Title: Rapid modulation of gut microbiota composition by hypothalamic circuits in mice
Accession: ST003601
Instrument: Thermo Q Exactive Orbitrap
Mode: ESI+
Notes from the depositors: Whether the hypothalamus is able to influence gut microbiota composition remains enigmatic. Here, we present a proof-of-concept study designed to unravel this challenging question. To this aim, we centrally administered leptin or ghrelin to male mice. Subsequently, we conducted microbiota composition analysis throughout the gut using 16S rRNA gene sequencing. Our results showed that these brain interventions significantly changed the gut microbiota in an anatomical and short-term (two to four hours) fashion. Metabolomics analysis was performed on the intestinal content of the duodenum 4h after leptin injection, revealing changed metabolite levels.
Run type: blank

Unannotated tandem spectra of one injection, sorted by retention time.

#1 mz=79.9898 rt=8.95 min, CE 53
# Mass|Relative (%)
55.5606|78
57.0535|80
58.0206|100
58.5614|87
62.2672|94
63.3783|83

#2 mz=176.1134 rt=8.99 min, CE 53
# Mass|Relative (%)
57.0525|2
85.0745|4
98.0778|7
100.0935|4
101.0694|9
111.0648|5
111.0812|38
114.0730|3
129.1048|100
160.0875|3
176.1140|3

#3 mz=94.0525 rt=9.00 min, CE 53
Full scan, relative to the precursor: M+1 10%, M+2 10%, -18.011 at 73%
# Mass|Relative (%)
52.0185|100
53.0265|60
71.0802|49

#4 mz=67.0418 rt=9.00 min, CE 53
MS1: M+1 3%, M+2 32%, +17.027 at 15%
# Mass|Relative (%)
52.7919|100
65.3351|99

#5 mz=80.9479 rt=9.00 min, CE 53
# Mass|Relative (%)
53.9978|41
54.0342|100

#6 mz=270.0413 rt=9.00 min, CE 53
# Mass|Relative (%)
83.1059|34
90.9029|41
92.0363|36
92.1101|100
159.9630|35
184.1903|35
247.0251|56

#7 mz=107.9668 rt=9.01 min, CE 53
# Mass|Relative (%)
60.9454|26
62.9998|100
67.0370|32
72.0807|43
81.0567|27

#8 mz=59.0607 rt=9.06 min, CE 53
# Mass|Relative (%)
52.7027|100
57.4864|97

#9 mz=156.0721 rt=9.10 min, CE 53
# Mass|Relative (%)
60.0569|100
63.0177|89
77.0275|7
78.0672|5
89.0419|3
91.0398|10
107.0655|17
109.0635|56
138.0487|36
156.0723|9

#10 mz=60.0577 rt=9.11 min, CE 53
# Mass|Relative (%)
60.0578|36
60.0641|100
60.0811|19

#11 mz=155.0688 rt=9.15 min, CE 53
# Mass|Relative (%)
59.0536|94
59.0599|26
60.0569|43
62.0143|49
63.0176|100
90.0365|12
106.0621|19
108.0600|70
108.0665|10
109.0636|9
114.0663|40
137.0453|53
138.0487|8
155.0687|12

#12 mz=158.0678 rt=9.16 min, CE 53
# Mass|Relative (%)
60.0569|100
63.0176|7
65.0134|81
77.0275|6
78.0673|5
89.0420|2
93.0357|8
107.0655|15
109.0633|5
111.0592|52
140.0443|33
158.0677|8
